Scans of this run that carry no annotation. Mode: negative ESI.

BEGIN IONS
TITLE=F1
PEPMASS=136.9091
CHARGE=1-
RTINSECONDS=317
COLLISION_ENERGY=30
108.9356 3
108.0210 9
93.9195 2
93.0334 16
92.9189 100
87.9237 2
65.0134 2
END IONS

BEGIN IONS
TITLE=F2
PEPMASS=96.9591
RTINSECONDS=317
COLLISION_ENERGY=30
96.9591 100
79.9563 7
78.9580 10
END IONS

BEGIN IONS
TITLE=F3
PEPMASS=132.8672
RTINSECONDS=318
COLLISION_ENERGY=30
132.8671 100
112.9846 3
95.0278 1
83.9866 1
68.9946 12
63.9914 1
END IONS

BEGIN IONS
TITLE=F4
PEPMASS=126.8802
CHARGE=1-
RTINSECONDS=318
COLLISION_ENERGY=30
126.8803 100
85.0624 4
83.8946 4
58.9249 4
END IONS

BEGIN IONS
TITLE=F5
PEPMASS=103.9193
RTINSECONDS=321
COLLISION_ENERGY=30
103.9192 100
92.6307 2
92.6256 2
91.8092 2
87.9241 9
85.7334 2
61.9870 3
END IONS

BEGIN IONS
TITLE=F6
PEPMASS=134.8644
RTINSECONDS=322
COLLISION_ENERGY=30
134.8646 100
107.9179 1
91.9219 2
90.9968 6
90.9234 3
82.8732 1
62.0189 1
END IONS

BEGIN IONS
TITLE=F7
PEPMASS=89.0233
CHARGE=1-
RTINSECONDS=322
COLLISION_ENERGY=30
89.0234 100
71.0124 4
69.3319 2
66.2444 2
63.3797 2
63.2838 2
62.2223 2
53.1619 3
END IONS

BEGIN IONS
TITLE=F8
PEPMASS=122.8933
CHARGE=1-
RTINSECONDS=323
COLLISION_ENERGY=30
122.8934 100
95.0128 18
94.9918 10
87.9244 10
78.9970 30
END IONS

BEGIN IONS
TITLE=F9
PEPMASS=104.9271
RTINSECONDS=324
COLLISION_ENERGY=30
104.9272 100
87.9243 59
68.9401 7
END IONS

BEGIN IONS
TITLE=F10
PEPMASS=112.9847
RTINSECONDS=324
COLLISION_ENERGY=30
112.9847 4
68.9945 100
END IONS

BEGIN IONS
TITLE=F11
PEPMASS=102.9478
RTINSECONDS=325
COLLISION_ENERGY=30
87.9241 100
59.0127 18
END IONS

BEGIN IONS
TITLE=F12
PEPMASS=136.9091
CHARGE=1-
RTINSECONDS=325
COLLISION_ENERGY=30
122.8937 2
108.0209 5
94.0371 2
93.0336 16
92.9190 100
87.9241 2
57.9055 2
56.9988 2
52.0065 2
END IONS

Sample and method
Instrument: Thermo Q Exactive Orbitrap
Preparation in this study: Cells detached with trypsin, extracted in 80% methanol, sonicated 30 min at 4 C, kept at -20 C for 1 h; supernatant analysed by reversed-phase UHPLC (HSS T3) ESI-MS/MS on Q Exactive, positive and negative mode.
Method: negative mode, reversed phase
Run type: pooled QC
This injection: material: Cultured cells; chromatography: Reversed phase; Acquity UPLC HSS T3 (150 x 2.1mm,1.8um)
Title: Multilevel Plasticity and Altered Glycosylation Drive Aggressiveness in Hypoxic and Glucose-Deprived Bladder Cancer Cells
